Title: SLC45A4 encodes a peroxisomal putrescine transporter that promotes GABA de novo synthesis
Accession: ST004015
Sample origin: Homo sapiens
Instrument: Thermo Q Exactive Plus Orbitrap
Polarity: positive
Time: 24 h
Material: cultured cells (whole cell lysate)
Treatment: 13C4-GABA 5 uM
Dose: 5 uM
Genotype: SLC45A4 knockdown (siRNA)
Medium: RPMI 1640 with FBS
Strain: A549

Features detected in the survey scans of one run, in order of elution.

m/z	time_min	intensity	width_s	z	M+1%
237.196	7.90	3.5e4	9	-	-
252.180	7.91	4.3e4	336	-	-
183.024	7.91	3.1e4	4	-	-
215.157	7.91	3.1e4	4	-	-
233.075	7.91	2.5e5	25	-	-
232.069	7.92	4.9e4	24	-	-
379.251	7.92	1.6e5	141	1	17
371.315	7.93	7.0e4	124	-	-
249.205	7.93	3.2e4	2	-	-
241.154	7.93	3.1e4	10	-	-
367.125	7.94	2.1e5	18	-	-
155.100	7.94	8.7e4	2	-	-
398.297	7.94	4.7e4	16	-	-
174.112	7.94	3.2e4	4	-	-
402.210	7.94	3.0e4	55	-	-
107.077	7.94	2.9e4	5	-	-
336.310	7.95	4.2e4	86	-	-
142.086	7.95	3.0e4	7	-	-
240.144	7.96	3.3e4	54	-	-
252.069	7.96	1.8e5	25	-	-
309.282	7.96	2.9e4	41	-	-
366.068	7.98	4.2e4	10	-	-
147.121	7.98	3.9e4	14	-	-
98.060	7.98	3.1e4	56	-	-
179.128	7.98	3.1e4	54	-	-
152.128	7.99	3.2e4	8	-	-
399.177	7.99	3.1e4	19	-	-
217.098	8.00	3.9e4	22	-	-
266.196	8.00	3.1e4	32	-	-
138.091	8.00	3.0e4	58	-	-
190.992	8.01	1.0e5	12	-	-
301.098	8.01	3.9e4	12	-	-
365.104	8.02	4.5e4	23	-	-
92.047	8.03	3.8e4	21	-	-
340.077	8.03	3.5e4	25	-	-
106.050	8.04	1.7e5	21	-	-
257.099	8.04	3.3e4	30	-	-
283.043	8.06	4.0e4	17	-	-
323.080	8.08	4.5e4	15	-	-
155.042	8.12	1.6e5	16	-	-
214.029	8.12	2.9e4	21	-	-
154.021	8.14	9.2e4	18	-	-
132.102	8.15	1.1e5	169	-	-
230.007	8.15	4.7e4	25	-	-
391.233	8.15	4.2e4	16	-	-
157.049	8.17	3.3e4	282	-	-
177.024	8.18	1.5e5	19	-	-
107.967	8.21	9.7e4	30	-	-
147.080	8.23	2.9e4	40	-	-
312.009	8.23	3.6e4	23	-	-
144.927	8.24	4.2e4	43	-	-
128.954	8.25	2.7e5	44	-	-
337.104	8.25	3.4e4	48	-	-
160.133	8.26	9.6e4	10	-	-
162.907	8.26	7.6e4	41	-	-
208.025	8.28	5.5e4	34	-	-
253.010	8.29	6.1e4	24	-	-
212.034	8.29	3.4e4	25	-	-
335.013	8.31	3.2e4	21	-	-
231.028	8.33	3.4e4	27	-	-
168.946	8.34	3.8e4	29	-	-
224.979	8.34	5.1e4	39	-	-
280.091	8.35	5.1e4	7	-	-
130.159	8.36	1.7e5	371	-	-
104.107	8.38	1.0e5	80	-	-
265.956	8.39	5.2e4	38	-	-
184.003	8.43	5.0e4	41	-	-
186.995	8.46	5.0e4	42	-	-
206.027	8.47	1.5e5	40	-	-
279.919	8.48	6.0e4	33	-	-
247.004	8.48	1.7e5	37	1	14
282.932	8.48	4.9e4	33	-	-
280.953	8.49	5.6e4	34	-	-
286.942	8.50	3.4e4	33	-	-
202.056	8.51	6.1e4	62	-	-
426.987	8.51	3.3e4	35	-	-
278.955	8.52	5.2e4	34	-	-
180.109	8.52	4.4e4	46	-	-
239.019	8.52	5.3e4	31	-	-
227.069	8.52	3.1e4	31	-	-
480.979	8.52	2.9e4	10	-	-
338.967	8.53	2.2e5	29	1	12
344.984	8.53	9.4e4	35	-	-
299.970	8.53	7.0e4	29	-	-
280.979	8.53	3.1e4	31	-	-
322.989	8.54	6.9e4	28	-	-
225.072	8.54	1.8e5	63	-	-
420.970	8.54	1.2e5	28	-	-
92.071	8.54	7.3e4	164	-	-
302.973	8.54	7.1e4	36	-	-
281.029	8.54	5.6e4	27	-	-
404.993	8.54	5.5e4	29	-	-
364.016	8.54	4.7e4	28	-	-
496.956	8.54	4.3e4	12	-	-
502.973	8.54	3.4e4	25	-	-
320.896	8.55	4.1e4	21	-	-
322.005	8.55	3.2e4	30	-	-
296.957	8.55	3.1e4	28	-	-
263.984	8.56	4.0e4	34	-	-
184.045	8.57	2.4e5	64	-	-
386.278	8.58	4.4e4	10	-	-
142.035	8.59	8.9e4	69	-	-
391.233	8.59	5.2e4	9	-	-
190.071	8.60	9.1e4	6	-	-
189.087	8.61	1.1e5	7	-	-
279.038	8.61	9.4e4	6	-	-
216.063	8.61	9.0e4	7	-	-
263.061	8.61	6.1e4	7	-	-
339.059	8.61	5.3e4	6	-	-
168.154	8.61	3.0e4	3	-	-
320.065	8.62	8.6e4	7	-	-
203.052	8.62	7.2e4	6	-	-
361.041	8.62	5.6e4	7	-	-
307.058	8.62	2.9e4	7	-	-
326.102	8.63	2.5e5	7	1	11
285.076	8.63	2.4e5	7	1	11
209.090	8.63	2.3e5	6	-	-
269.098	8.63	1.8e5	7	1	14
345.097	8.63	1.6e5	7	-	-
367.079	8.63	1.5e5	7	-	-
291.080	8.63	5.1e4	6	-	-
323.039	8.63	3.4e4	27	-	-
136.078	8.63	2.3e5	3	-	-
101.116	8.66	3.5e4	96	-	-
251.069	8.67	1.4e5	7	-	-
185.046	8.69	3.2e4	34	-	-
240.999	8.69	3.2e4	27	-	-
136.078	8.69	1.9e5	4	-	-
340.996	8.69	4.2e4	27	-	-
297.007	8.71	5.1e4	24	-	-
186.043	8.71	3.9e4	61	-	-
220.019	8.72	1.7e5	6	-	-
255.980	8.72	7.0e4	30	-	-
200.004	8.72	3.3e4	89	-	-
274.023	8.72	3.3e4	5	-	-
255.028	8.73	9.8e4	5	-	-
379.993	8.73	6.9e4	27	-	-
242.001	8.73	3.9e4	6	-	-
296.055	8.73	3.8e4	6	-	-
296.005	8.73	1.7e5	5	-	-
315.049	8.73	5.8e4	5	-	-
317.987	8.74	6.7e4	5	-	-
280.027	8.74	4.1e4	6	-	-
233.077	8.75	3.8e4	7	-	-
97.992	8.75	3.2e4	68	-	-
112.979	8.75	3.0e4	22	-	-
297.991	8.75	1.6e5	28	-	-
496.956	8.75	4.2e4	8	-	-
256.964	8.75	3.0e4	25	-	-
339.017	8.76	6.5e4	27	-	-
117.114	8.76	3.2e4	71	-	-
175.001	8.76	5.4e4	61	-	-
371.995	8.78	3.7e4	6	-	-
160.181	8.80	3.3e4	62	-	-
447.981	8.80	2.9e4	4	-	-
377.023	8.80	1.1e5	5	-	-
365.978	8.80	6.4e4	6	-	-
274.014	8.80	5.6e4	6	-	-
371.007	8.80	4.3e4	4	-	-
207.998	8.80	4.0e4	4	-	-
268.060	8.81	9.5e4	7	-	-
350.000	8.81	5.5e4	7	-	-
325.001	8.81	5.1e4	7	-	-
407.004	8.81	3.5e4	6	-	-
196.619	8.81	3.5e4	3	-	-
289.992	8.82	1.9e5	7	-	-
287.054	8.82	1.5e5	6	-	-
252.032	8.82	1.2e5	6	-	-
214.006	8.82	1.1e5	7	-	-
249.015	8.82	5.8e4	6	-	-
383.039	8.82	4.4e4	5	-	-
540.043	8.82	3.0e4	3	-	-
246.028	8.82	1.9e5	7	-	-
230.051	8.82	1.3e5	7	-	-
361.058	8.82	9.4e4	5	-	-
339.064	8.82	8.5e4	4	-	-
117.066	8.82	6.4e4	11	-	-
524.078	8.82	6.3e4	4	-	-
431.028	8.82	3.4e4	3	-	-
546.060	8.82	2.9e4	2	-	-
176.084	8.83	1.5e5	12	-	-
317.082	8.83	9.3e4	4	-	-
480.113	8.83	9.2e4	4	-	-
502.096	8.83	7.5e4	4	-	-
149.057	8.83	7.3e4	7	-	-
157.170	8.83	6.1e4	25	-	-
518.060	8.83	5.9e4	4	-	-
309.036	8.83	5.6e4	7	-	-
339.077	8.83	4.9e4	4	-	-
234.613	8.83	4.9e4	14	-	-
171.076	8.83	4.4e4	8	-	-
186.007	8.83	3.5e4	5	-	-
139.123	8.83	1.0e5	96	-	-
211.056	8.83	3.5e4	6	-	-
155.042	8.83	3.2e4	5	-	-
245.042	8.83	3.0e4	43	-	-
170.042	8.84	9.3e4	4	-	-
136.078	8.85	1.8e5	7	-	-
150.064	8.85	1.5e5	7	-	-
131.053	8.85	1.1e5	7	-	-
